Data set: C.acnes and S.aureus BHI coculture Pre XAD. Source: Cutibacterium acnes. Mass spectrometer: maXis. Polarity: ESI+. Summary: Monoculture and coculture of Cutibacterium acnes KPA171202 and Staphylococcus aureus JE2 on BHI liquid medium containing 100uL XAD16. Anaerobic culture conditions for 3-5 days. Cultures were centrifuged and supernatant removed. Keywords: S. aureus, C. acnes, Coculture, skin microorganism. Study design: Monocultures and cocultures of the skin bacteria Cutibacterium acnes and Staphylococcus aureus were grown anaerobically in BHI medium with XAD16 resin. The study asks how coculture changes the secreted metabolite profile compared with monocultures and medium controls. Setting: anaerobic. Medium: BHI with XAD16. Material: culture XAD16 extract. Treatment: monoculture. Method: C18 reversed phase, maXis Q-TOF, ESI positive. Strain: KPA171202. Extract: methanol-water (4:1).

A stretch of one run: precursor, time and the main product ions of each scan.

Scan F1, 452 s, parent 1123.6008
strong (>30%): 295.166 344.180 392.215 472.240 511.287 539.283 583.321 652.368 653.377 780.428
medium (5-30%): 227.101 229.117 229.151 245.110 296.168 314.190 393.224 394.307 453.185 454.226 455.230 455.257 473.230 473.261 486.290 512.295 540.285 541.291 584.335 585.326 624.369 669.392 670.381 781.424 782.424 926.502

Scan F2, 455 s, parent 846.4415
strong (>30%): 119.086 135.080 281.137 415.210 437.192
medium (5-30%): 120.089 129.054 147.065 416.216
weak (<5%): 136.081 282.142 295.115 417.214 438.191

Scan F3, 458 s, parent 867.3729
strong (>30%): 437.194 453.170
medium (5-30%): 217.129 229.153 273.123 411.214 438.203 454.176 455.170
weak (<5%): 101.062 164.091 196.106 199.107 211.144 220.153 225.086 230.123 239.147 244.121 245.126 300.166 312.177 352.153 412.289 421.203 432.182 440.215 450.274 455.267 456.175 473.238 525.270 799.982 807.409 865.330 865.441

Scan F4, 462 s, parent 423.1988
strong (>30%): 423.198
medium (5-30%): 148.078 164.101 279.080
weak (<5%): 102.054 117.071 119.046 120.080 169.130 186.065 193.095 199.066 209.079 218.116 272.150

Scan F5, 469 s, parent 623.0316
strong (>30%): 477.990 540.007 558.018 623.033
medium (5-30%): 269.938 289.945 290.929 291.939 331.954 351.960 353.956 393.970 413.977 415.974 455.987 457.983 475.995 478.991 541.011
weak (<5%): 245.936 274.932 287.947 329.959 333.950 352.941 391.975 395.966 411.980

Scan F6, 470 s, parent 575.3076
strong (>30%): 215.140
medium (5-30%): 181.095 195.116 211.145 216.143 220.156 223.157 226.154 229.151 245.113 251.148 270.146 294.179 308.199 331.146 391.253 409.243 509.309 519.290 537.294
weak (<5%): 116.077 136.076 170.065 177.110 183.150 188.073 230.120 254.152 298.123 319.229 340.160 345.194 414.266 437.243 541.296 575.315

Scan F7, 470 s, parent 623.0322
strong (>30%): 477.989 540.005 558.016 623.031
medium (5-30%): 289.944 291.937 331.954 351.960 393.970 413.975 415.971 455.985 457.980 475.995 478.990 541.008 559.019
weak (<5%): 125.991 269.935 311.945 329.956 353.954 373.963 395.964

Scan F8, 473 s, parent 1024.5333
strong (>30%): 245.112 295.165 373.169 392.215 539.288 540.286 583.321 652.372
medium (5-30%): 209.078 242.149 246.119 247.117 314.185 342.182 355.157 356.146 357.147 374.173 393.222 394.219 427.260 455.271 472.288 486.248 486.275 511.293 512.294 584.326 653.375 654.374 669.405 780.419 781.395 781.439 827.425 828.430

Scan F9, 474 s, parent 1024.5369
strong (>30%): 245.112 295.163 392.219 393.219 511.288 539.289 540.293 583.323 652.372 653.370
medium (5-30%): 148.060 209.091 227.099 246.130 283.123 296.173 314.183 342.182 343.181 355.162 356.149 373.171 455.263 457.278 486.262 512.289 541.298 584.318 585.319 624.372 654.389 780.432 827.425 828.440 829.445
weak (<5%): 427.280

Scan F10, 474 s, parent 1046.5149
strong (>30%): 1046.513
medium (5-30%): 229.160 843.325
weak (<5%): 136.080 155.084 214.162 215.136 245.111 309.279 355.152 373.220 383.262 401.194 427.260 428.198 451.224 455.266 466.227 485.200 628.346 669.128 680.313 687.307 811.309 827.417 828.451 917.448 917.497 940.162

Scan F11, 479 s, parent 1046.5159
strong (>30%): 1046.516
medium (5-30%): 245.113 799.309
weak (<5%): 217.137 229.158 231.101 288.121 303.176 326.220 373.166 428.206 451.122 454.962 455.260 486.251 583.332 620.337 653.258 653.372 679.310 682.388 705.329 734.268 764.286 770.414 917.477 952.513

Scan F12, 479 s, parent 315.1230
strong (>30%): 105.035 149.059
medium (5-30%): 120.080 130.061 136.075 150.064 184.078 225.042 271.084 289.097
weak (<5%): 107.048 115.059 124.125 130.047 138.071 151.073 156.082 176.093 180.071 183.091 191.069 191.106 199.110 203.136 210.149 223.129 230.136 242.085 243.097

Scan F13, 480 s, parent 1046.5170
strong (>30%): 1046.516
medium (5-30%): 245.112 392.220
weak (<5%): 206.052 212.107 244.132 254.050 382.158 428.222 431.218 462.236 480.127 556.307 583.319 595.235 619.241 622.377 716.255 822.201 827.435 849.403 900.813 905.512

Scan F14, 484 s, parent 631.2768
strong (>30%): 229.098
medium (5-30%): 109.032 147.075 177.122 183.094 184.080 188.071 208.065 211.148 212.101 220.152 221.134 223.066 229.153 230.099 230.163 231.113 240.111 241.081 249.159 257.093 258.106 263.137 276.119 281.150 283.141 288.121 308.211 328.171 335.223 347.191 374.942 387.162 393.254 396.279 486.190

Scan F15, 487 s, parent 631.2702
strong (>30%): 229.098
medium (5-30%): 97.076 130.043 130.069 183.091 184.079 188.072 227.066 229.154 230.104 241.082 244.136 255.155 258.109 275.141 571.245
weak (<5%): 176.148 182.089 187.113 199.111 208.179 209.101 213.111 220.161 235.110 245.119 247.129 249.174 250.168 259.120 283.151 290.135 485.216 491.288 552.287 629.328

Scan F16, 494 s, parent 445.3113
strong (>30%): 445.313
medium (5-30%): 129.053 147.068 239.086 429.249
weak (<5%): 111.032 111.045 136.079 169.076 171.148 174.036 174.120 184.073 186.088 188.143 195.081 204.184 211.049 215.131 216.032 229.151 235.163 239.129 250.129 253.088 257.031 266.129 269.039 280.130 280.170 283.193 310.120 318.143 328.123 375.258

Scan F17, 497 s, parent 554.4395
strong (>30%): 283.261 340.320
medium (5-30%): 102.090 115.040 123.117 215.143 284.264 308.134 341.324 366.336 554.445
weak (<5%): 103.096 128.108 129.112 131.013 158.065 158.962 172.077 193.044 199.016 244.123 245.105 250.098 251.144 280.145 290.056 298.102 333.150 337.148 342.328 367.335 377.143 459.243 481.199 499.096

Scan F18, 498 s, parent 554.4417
strong (>30%): 283.261 340.319
medium (5-30%): 102.093 123.117 284.271 341.323 554.434
weak (<5%): 95.079 115.041 121.101 140.073 154.101 166.165 176.146 181.101 213.068 230.119 284.118 298.098 300.291 321.140 337.122 337.203 342.187 366.329

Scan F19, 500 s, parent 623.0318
strong (>30%): 477.990 540.007 558.017 623.033
medium (5-30%): 289.943 290.928 291.942 331.954 351.962 393.973 413.978 415.973 455.988 457.985 475.995 478.987 541.011
weak (<5%): 125.991 269.936 311.949 329.961 333.953 349.964 353.954 373.967 395.968 411.982 494.004 559.018

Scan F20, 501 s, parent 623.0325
strong (>30%): 477.988 540.005 558.016 623.030
medium (5-30%): 289.943 331.953 351.959 353.954 393.971 413.975 415.972 455.986 475.993 541.008
weak (<5%): 269.937 290.927 291.939 329.959 395.966 411.980 457.979

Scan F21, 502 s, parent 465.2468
strong (>30%): 465.246
medium (5-30%): 311.291 328.316 368.352
weak (<5%): 166.057 265.122 268.134 285.141 293.117 301.146 402.194

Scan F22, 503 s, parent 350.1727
strong (>30%): 124.113 136.052
medium (5-30%): 126.090 133.110 137.057 138.048 139.048 162.070 163.077 203.148 218.090 218.129 233.088 237.086 278.278 335.243

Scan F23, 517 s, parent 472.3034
strong (>30%): 472.307
medium (5-30%): 111.117 116.034 127.040 142.130 143.129 144.090 146.060 147.113 157.099 163.074 166.090 170.061 190.083 213.122 215.147 217.122 225.077 229.126 229.160 237.093 241.118 251.118 253.125 267.135 272.105 320.129 385.145 396.286 454.292

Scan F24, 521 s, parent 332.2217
strong (>30%): 286.216 314.210 315.216 332.219
medium (5-30%): 258.145 271.190 287.218
weak (<5%): 130.073 149.066 154.968 165.117 202.084 229.146 230.155 232.057 244.169 255.091 259.163 269.149 270.177 272.075 272.203 276.157 316.215

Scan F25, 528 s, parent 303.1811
strong (>30%): 171.015
medium (5-30%): 121.015 122.097 153.004 155.018 156.016 172.011 173.012 176.062 203.094 204.107 221.101 222.105 228.119 237.102 238.095
weak (<5%): 140.983 189.129 212.229 213.043

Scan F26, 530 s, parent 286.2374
strong (>30%): 171.014
medium (5-30%): 110.072 121.018 124.038 139.030 145.097 153.005 155.020 156.020 157.000 172.008 173.012 223.157 236.057 269.164
weak (<5%): 108.069 284.109

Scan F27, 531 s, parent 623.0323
strong (>30%): 477.989 540.005 558.015 623.031
medium (5-30%): 289.944 331.954 351.960 393.970 413.977 415.972 455.987 457.986 475.994 541.010
weak (<5%): 291.940 353.955 373.964 391.977 395.966 559.013

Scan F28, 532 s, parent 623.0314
strong (>30%): 477.989 540.006 558.018 623.032
medium (5-30%): 289.943 290.929 331.954 351.961 393.971 413.976 415.973 455.987 457.983 475.994 541.008
weak (<5%): 125.991 269.938 287.948 291.940 292.924 309.950 311.948 329.956 333.952 353.957 373.969 395.966 478.985 559.019

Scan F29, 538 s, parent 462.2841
strong (>30%): 181.122 290.135 462.277
medium (5-30%): 95.084 119.084 127.034 149.097 158.088 163.109 171.041 188.070 195.056 197.127 198.178 208.132 209.143 210.084 223.131 227.022 236.177 251.120 303.127 317.207 329.134 391.325 402.264 418.185 460.211

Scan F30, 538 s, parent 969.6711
strong (>30%): 969.662
weak (<5%): 134.059 229.059 251.270 331.110 343.171 357.039 385.187 519.007 586.748 649.336 686.491 746.191
